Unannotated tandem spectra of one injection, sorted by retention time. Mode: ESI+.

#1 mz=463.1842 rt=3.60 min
(99.086, 35), (110.077, 46)
(130.072, 33), (151.035, 29)
(157.133, 47), (162.091, 27)
(171.084, 28), (181.068, 27)
(184.010, 47), (191.116, 30)
(199.038, 74), (203.094, 45)
(208.108, 158), (213.134, 29)
(218.180, 28), (219.031, 36)
(233.166, 38), (234.080, 35)
(236.100, 47), (241.132, 29)
(257.073, 43), (266.140, 66)
(275.081, 33), (276.087, 30)
(289.208, 32), (301.071, 34)
(302.071, 36), (311.124, 42)
(356.156, 30), (375.105, 29)
(378.191, 28), (409.105, 27)
(436.187, 27), (448.167, 54)
(449.159, 57), (463.181, 999)

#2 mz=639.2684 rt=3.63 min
(239.059, 79), (257.069, 254)
(258.073, 32), (275.081, 999)
(276.084, 101), (277.081, 28)
(439.163, 649), (440.166, 152)
(441.170, 21)

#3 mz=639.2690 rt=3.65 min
(129.105, 29), (155.115, 28)
(180.105, 26), (183.144, 47)
(212.107, 32), (214.155, 26)
(227.116, 29), (239.061, 92)
(257.070, 274), (258.070, 46)
(258.171, 24), (261.127, 26)
(275.080, 999), (275.158, 27)
(276.083, 135), (279.040, 26)
(293.084, 54), (310.135, 26)
(339.128, 29), (360.159, 28)
(366.240, 28), (399.137, 25)
(431.148, 29), (435.231, 26)
(439.162, 488), (440.105, 29)
(440.166, 148), (441.170, 58)
(443.238, 25), (455.224, 33)
(455.979, 32), (491.818, 27)
(495.301, 25), (602.021, 125)
(603.032, 41), (637.304, 55)

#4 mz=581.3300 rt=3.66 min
(129.069, 160), (136.079, 282)
(161.095, 317), (165.058, 279)
(182.083, 891), (183.152, 437)
(189.090, 338), (197.128, 160)
(199.182, 144), (201.126, 145)
(211.145, 947), (214.155, 245)
(223.110, 133), (226.119, 297)
(228.172, 111), (229.155, 141)
(242.152, 999), (243.154, 142)
(257.125, 274), (268.166, 113)
(269.115, 586), (299.172, 210)
(310.211, 459), (311.213, 157)
(312.208, 118), (339.201, 274)
(342.215, 263), (355.236, 163)
(370.205, 388), (393.246, 141)
(411.264, 152), (438.271, 187)
(455.299, 122), (483.293, 150)
(498.289, 111), (539.315, 125)

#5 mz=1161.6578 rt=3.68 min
(211.144, 108), (242.144, 127)
(257.124, 83), (310.211, 183)
(339.210, 74), (370.210, 283)
(371.213, 74), (411.257, 205)
(438.271, 124), (439.273, 119)
(455.294, 193), (456.299, 121)
(469.222, 120), (483.290, 340)
(484.298, 197), (498.278, 75)
(506.325, 76), (539.316, 117)
(540.327, 91), (551.339, 136)
(580.318, 82), (664.432, 94)
(679.370, 999), (680.291, 101)
(680.375, 480), (693.427, 126)
(694.443, 99), (792.498, 455)
(793.504, 77), (794.502, 82)
(807.434, 134), (808.420, 123)
(893.560, 241), (894.538, 152)
(920.513, 99), (1161.652, 573)

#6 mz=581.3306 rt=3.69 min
(136.078, 150), (165.058, 185)
(182.083, 588), (183.152, 368)
(189.089, 353), (197.132, 253)
(201.130, 129), (211.146, 785)
(213.121, 142), (214.130, 98)
(214.157, 164), (223.120, 96)
(226.119, 234), (227.131, 97)
(235.105, 123), (242.151, 999)
(243.160, 226), (257.124, 226)
(269.114, 311), (270.110, 127)
(270.143, 100), (276.145, 259)
(282.181, 126), (286.175, 123)
(289.142, 98), (299.167, 134)
(310.212, 164), (311.216, 246)
(339.205, 278), (342.211, 147)
(356.234, 164), (370.215, 147)
(411.256, 225), (438.265, 348)
(455.312, 176), (579.299, 161)

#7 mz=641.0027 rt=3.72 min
(106.055, 68), (129.078, 99)
(129.146, 68), (136.071, 67)
(144.085, 68), (156.999, 68)
(168.894, 73), (187.107, 72)
(189.051, 76), (199.102, 72)
(213.123, 99), (217.091, 89)
(229.095, 72), (235.146, 72)
(246.076, 80), (247.129, 79)
(254.072, 66), (266.058, 84)
(267.069, 66), (271.138, 66)
(274.124, 89), (278.144, 75)
(284.190, 122), (305.057, 72)
(351.106, 79), (442.185, 79)
(511.202, 68), (518.010, 75)
(527.275, 68), (540.010, 133)
(602.028, 999), (603.016, 82)
(603.054, 72), (638.281, 158)
(639.291, 68), (640.994, 97)

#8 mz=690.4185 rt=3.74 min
(186.091, 429), (197.131, 84)
(199.182, 587), (200.183, 129)
(207.117, 72), (211.180, 83)
(214.156, 76), (225.195, 71)
(227.171, 210), (228.133, 253)
(239.175, 97), (242.147, 105)
(253.187, 129), (254.157, 101)
(267.244, 136), (271.174, 706)
(272.177, 174), (273.186, 94)
(279.171, 240), (284.199, 104)
(299.174, 999), (300.174, 167)
(302.183, 71), (327.165, 76)
(339.238, 76), (341.220, 139)
(367.235, 120), (384.255, 326)
(385.269, 113), (394.253, 78)
(402.265, 76), (412.255, 368)
(413.259, 115), (602.013, 138)
(677.985, 75), (690.412, 97)

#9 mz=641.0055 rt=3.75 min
(98.994, 58), (110.076, 87)
(111.077, 70), (120.087, 61)
(142.128, 55), (153.079, 57)
(165.091, 72), (166.056, 62)
(166.094, 79), (177.058, 74)
(187.140, 63), (213.134, 121)
(215.184, 63), (217.133, 52)
(221.090, 64), (228.178, 60)
(252.087, 52), (263.158, 65)
(264.983, 58), (271.171, 56)
(273.176, 92), (276.054, 58)
(297.122, 54), (312.083, 56)
(314.163, 65), (337.162, 86)
(389.158, 52), (441.141, 63)
(480.263, 58), (540.003, 53)
(582.012, 54), (602.022, 999)
(603.024, 70), (639.217, 54)
(639.304, 104), (641.015, 109)

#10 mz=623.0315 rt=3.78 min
(125.995, 35), (269.937, 41)
(287.947, 40), (289.943, 75)
(290.929, 41), (291.938, 36)
(329.956, 40), (331.953, 117)
(333.948, 34), (351.959, 82)
(353.956, 40), (373.964, 36)
(391.973, 35), (393.969, 236)
(395.967, 44), (413.977, 150)
(415.973, 134), (455.987, 212)
(457.982, 68), (475.994, 226)
(477.989, 380), (478.988, 43)
(540.005, 999), (541.009, 118)
(558.017, 335), (559.019, 37)
(623.032, 966)

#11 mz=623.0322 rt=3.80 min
(269.939, 37), (287.948, 34)
(289.942, 59), (290.928, 43)
(291.937, 34), (329.959, 38)
(331.952, 112), (333.950, 45)
(351.959, 83), (353.955, 40)
(373.962, 42), (393.970, 211)
(413.975, 134), (415.970, 145)
(455.986, 182), (457.982, 60)
(475.993, 233), (477.989, 363)
(478.988, 45), (540.005, 999)
(541.008, 114), (558.016, 293)
(559.022, 39), (623.032, 898)

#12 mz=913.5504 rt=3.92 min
(136.079, 61), (169.098, 52)
(171.123, 51), (173.095, 41)
(183.150, 316), (197.086, 42)
(206.121, 43), (211.144, 206)
(212.146, 121), (221.095, 53)
(247.107, 54), (289.139, 72)
(291.156, 73), (293.132, 48)
(293.171, 51), (315.215, 48)
(317.173, 42), (318.135, 44)
(333.219, 47), (334.172, 45)
(342.234, 999), (343.241, 155)
(344.252, 43), (398.241, 44)
(413.275, 92), (414.282, 48)
(514.317, 61), (521.240, 50)
(624.416, 60), (695.439, 43)
(718.379, 50), (724.872, 44)
(867.528, 62), (868.531, 44)
(909.463, 48), (913.564, 41)

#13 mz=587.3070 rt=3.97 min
(116.075, 69), (178.051, 83)
(183.151, 28), (184.080, 23)
(185.167, 79), (213.124, 999)
(214.130, 143), (232.099, 59)
(234.113, 746), (235.117, 142)
(236.120, 30), (262.107, 215)
(263.139, 103), (268.169, 22)
(375.184, 22), (558.012, 25)

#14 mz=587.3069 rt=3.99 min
(116.074, 58), (178.051, 52)
(185.169, 27), (192.068, 25)
(201.124, 21), (213.125, 999)
(214.127, 88), (229.122, 28)
(232.099, 56), (234.112, 682)
(235.118, 115), (262.111, 278)
(263.111, 39), (263.136, 81)
(264.110, 23), (345.179, 27)
(375.191, 21), (558.015, 22)

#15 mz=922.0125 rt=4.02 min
(156.083, 38), (201.115, 43)
(211.150, 46), (213.122, 41)
(217.091, 41), (217.130, 43)
(227.068, 44), (261.075, 48)
(261.159, 35), (276.100, 42)
(301.073, 78), (317.141, 39)
(344.834, 56), (381.105, 49)
(393.159, 44), (407.436, 38)
(419.256, 55), (459.188, 58)
(467.188, 38), (479.521, 41)
(480.202, 38), (488.077, 36)
(529.260, 58), (538.219, 39)
(554.337, 48), (595.354, 35)
(623.001, 36), (633.302, 40)
(651.034, 38), (677.961, 35)
(682.286, 38), (767.335, 36)
(811.318, 38), (919.379, 132)
(920.382, 123), (922.018, 999)

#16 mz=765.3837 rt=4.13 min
(110.073, 39), (147.081, 84)
(149.092, 30), (157.145, 29)
(169.100, 30), (173.095, 30)
(200.110, 30), (204.089, 32)
(224.996, 35), (227.102, 59)
(244.129, 999), (245.126, 104)
(246.164, 29), (248.034, 32)
(261.137, 29), (263.145, 49)
(266.075, 38), (268.095, 390)
(269.101, 31), (277.037, 31)
(296.092, 759), (297.092, 122)
(320.048, 30), (347.091, 36)
(370.171, 29), (381.179, 70)
(391.211, 30), (409.177, 283)
(410.181, 87), (493.286, 34)
(522.272, 54), (589.505, 30)
(622.047, 36), (641.385, 31)
(704.160, 31), (705.978, 36)

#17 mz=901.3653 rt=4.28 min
(129.109, 12), (136.083, 31)
(137.082, 15), (143.117, 11)
(156.080, 18), (161.099, 11)
(183.146, 14), (211.148, 25)
(231.168, 11), (257.122, 12)
(263.143, 13), (277.166, 20)
(279.193, 16), (280.114, 12)
(296.198, 12), (315.209, 11)
(323.150, 11), (339.206, 15)
(355.194, 11), (367.228, 18)
(384.110, 12), (496.886, 12)
(509.316, 11), (520.197, 12)
(565.289, 11), (576.721, 12)
(587.072, 12), (589.481, 11)
(611.231, 22), (614.879, 11)
(644.006, 15), (714.203, 11)
(822.495, 11), (886.342, 14)
(899.342, 11), (901.364, 999)

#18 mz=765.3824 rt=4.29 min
(120.083, 52), (145.063, 43)
(157.059, 36), (166.053, 138)
(175.148, 36), (187.152, 43)
(189.085, 34), (201.170, 34)
(232.058, 39), (244.131, 33)
(249.087, 202), (250.083, 48)
(263.140, 547), (264.140, 53)
(277.037, 49), (277.085, 999)
(278.088, 105), (302.200, 32)
(304.845, 32), (340.181, 30)
(346.150, 40), (362.176, 45)
(373.141, 40), (390.165, 488)
(391.135, 49), (391.167, 90)
(392.170, 33), (409.188, 31)
(439.055, 33), (460.254, 31)
(503.246, 81), (515.083, 31)
(595.691, 34), (622.018, 56)
(652.420, 41), (691.437, 35)

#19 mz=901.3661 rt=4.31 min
(136.080, 34), (156.077, 18)
(169.099, 25), (169.139, 19)
(203.101, 20), (216.142, 18)
(229.172, 21), (256.111, 19)
(259.150, 19), (261.153, 19)
(268.108, 26), (282.182, 36)
(285.116, 19), (296.186, 25)
(313.177, 27), (354.166, 18)
(376.185, 19), (412.252, 19)
(413.173, 20), (414.195, 25)
(439.267, 24), (464.077, 23)
(510.303, 18), (538.195, 21)
(558.204, 18), (580.341, 32)
(588.040, 18), (611.263, 36)
(645.004, 21), (652.784, 18)
(668.211, 25), (691.353, 19)
(750.676, 20), (844.232, 20)
(878.577, 18), (901.366, 999)

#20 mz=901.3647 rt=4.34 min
(104.114, 59), (147.048, 59)
(169.133, 90), (177.070, 45)
(197.135, 48), (202.113, 47)
(208.116, 56), (216.125, 65)
(239.175, 52), (243.221, 51)
(244.070, 52), (244.134, 52)
(245.196, 45), (262.146, 64)
(264.172, 47), (268.154, 56)
(282.175, 74), (298.168, 65)
(326.233, 39), (332.092, 39)
(341.215, 49), (376.147, 48)
(456.300, 40), (501.267, 41)
(503.287, 41), (525.339, 101)
(547.238, 43), (598.186, 47)
(599.823, 50), (600.000, 43)
(611.239, 51), (647.301, 42)
(695.386, 41), (734.554, 48)
(899.361, 58), (901.371, 999)

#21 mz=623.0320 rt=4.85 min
(269.937, 35), (287.947, 38)
(289.943, 54), (290.928, 38)
(291.935, 35), (329.957, 37)
(331.953, 116), (351.957, 74)
(353.953, 50), (373.966, 45)
(393.969, 224), (413.975, 144)
(415.970, 141), (455.987, 190)
(457.981, 64), (475.992, 227)
(477.988, 405), (478.983, 48)
(540.005, 999), (541.007, 124)
(558.016, 308), (559.015, 42)
(623.031, 965)

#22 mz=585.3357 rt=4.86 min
(99.050, 22), (101.125, 20)
(103.100, 22), (115.044, 52)
(116.047, 30), (123.120, 132)
(130.092, 23), (145.048, 29)
(159.068, 123), (162.084, 31)
(202.109, 179), (216.124, 999)
(217.127, 142), (234.109, 21)
(242.132, 53), (271.168, 21)
(274.071, 22), (284.187, 30)
(288.148, 29), (311.216, 23)
(324.216, 127), (331.177, 24)
(349.199, 43), (371.217, 255)
(372.216, 70), (397.234, 22)
(455.989, 34), (558.013, 31)
(585.339, 122)

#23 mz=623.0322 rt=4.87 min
(269.936, 39), (287.948, 41)
(289.942, 48), (290.925, 41)
(291.940, 40), (329.957, 41)
(331.952, 119), (351.959, 92)
(353.956, 55), (373.964, 38)
(393.969, 239), (395.968, 43)
(413.977, 150), (415.972, 160)
(455.986, 204), (457.984, 69)
(475.993, 212), (477.988, 425)
(478.989, 52), (540.006, 999)
(541.010, 132), (558.017, 362)
(623.032, 995)

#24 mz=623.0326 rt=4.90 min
(125.996, 44), (204.975, 33)
(245.938, 33), (247.933, 37)
(269.938, 32), (289.943, 69)
(290.929, 32), (291.939, 44)
(311.946, 37), (329.958, 37)
(331.955, 125), (333.952, 52)
(349.965, 33), (351.961, 100)
(352.947, 36), (353.956, 39)
(354.943, 33), (371.969, 37)
(373.966, 47), (391.976, 39)
(393.971, 231), (395.965, 49)
(411.981, 38), (413.977, 164)
(415.974, 155), (455.988, 195)
(457.983, 67), (475.995, 214)
(477.990, 375), (478.987, 36)
(540.006, 999), (541.010, 114)
(558.017, 377), (559.021, 38)
(623.032, 909)

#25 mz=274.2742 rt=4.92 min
(102.098, 40), (105.076, 27)
(106.092, 102), (107.092, 27)
(117.073, 13), (136.933, 12)
(147.078, 19), (148.094, 16)
(159.088, 14), (177.035, 14)
(188.091, 12), (198.057, 12)
(230.136, 12), (230.247, 40)
(231.213, 11), (238.251, 12)
(243.083, 14), (244.267, 11)
(256.266, 151), (257.266, 33)
(258.292, 11), (274.273, 999)

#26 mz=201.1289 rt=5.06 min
(95.092, 39), (104.075, 34)
(105.076, 84), (107.055, 159)
(109.099, 31), (115.062, 95)
(116.066, 42), (117.075, 337)
(128.065, 78), (129.072, 34)
(130.081, 73), (131.005, 33)
(131.051, 191), (132.060, 53)
(133.076, 29), (143.092, 63)
(144.061, 743), (144.094, 50)
(145.069, 994), (145.104, 158)
(146.072, 143), (146.104, 38)
(153.074, 111), (154.080, 30)
(155.064, 319), (155.089, 85)
(157.065, 149), (158.075, 750)
(159.079, 40), (170.087, 29)
(172.091, 44), (173.098, 999)
(174.103, 131), (175.098, 50)
(183.090, 45), (201.127, 306)

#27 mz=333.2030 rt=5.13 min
(100.053, 52), (121.109, 73)
(131.082, 51), (133.070, 56)
(133.105, 60), (150.096, 54)
(174.068, 48), (185.056, 50)
(192.115, 55), (195.142, 51)
(202.111, 77), (203.110, 62)
(213.133, 52), (227.059, 52)
(229.205, 49), (231.048, 52)
(250.047, 60), (251.147, 54)
(259.131, 49), (269.106, 65)
(273.151, 51), (302.185, 48)
(331.006, 58), (333.200, 999)

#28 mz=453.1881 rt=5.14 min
(103.060, 70), (107.057, 68)
(111.052, 67), (133.066, 139)
(135.080, 66), (140.073, 171)
(140.146, 69), (141.146, 50)
(147.124, 80), (151.015, 56)
(151.070, 64), (159.120, 77)
(161.096, 60), (165.063, 90)
(176.079, 51), (178.068, 70)
(183.117, 81), (196.120, 63)
(199.106, 52), (216.112, 53)
(227.104, 81), (259.081, 58)
(285.170, 52), (292.202, 66)
(304.705, 58), (311.142, 63)
(315.194, 62), (319.107, 51)
(333.207, 65), (349.167, 163)
(367.180, 221), (436.172, 59)
(453.187, 999)

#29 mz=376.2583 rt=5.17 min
(125.075, 16), (126.059, 18)
(191.120, 7), (208.146, 42)
(209.130, 178), (210.131, 23)
(218.130, 69), (219.115, 22)
(274.191, 14), (275.175, 94)
(276.179, 16), (292.201, 261)
(293.187, 163), (294.190, 24)
(302.185, 295), (303.188, 50)
(343.224, 9), (358.247, 31)
(376.258, 999)

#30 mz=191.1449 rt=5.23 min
(103.059, 56), (105.075, 84)
(107.029, 35), (107.055, 999)
(121.070, 320), (128.070, 41)
(131.053, 35), (131.089, 28)
(132.061, 78), (133.067, 56)
(134.107, 24), (135.083, 68)
(136.089, 31), (145.066, 79)
(146.076, 122), (147.079, 36)
(149.098, 56), (161.099, 168)
(162.097, 38)

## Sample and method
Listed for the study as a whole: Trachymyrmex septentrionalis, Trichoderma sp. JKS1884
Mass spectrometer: maXis
Material: fungus garden
Extract: dichloromethane:methanol 2:1
Time: day 4
Treatment: PBS control
Project: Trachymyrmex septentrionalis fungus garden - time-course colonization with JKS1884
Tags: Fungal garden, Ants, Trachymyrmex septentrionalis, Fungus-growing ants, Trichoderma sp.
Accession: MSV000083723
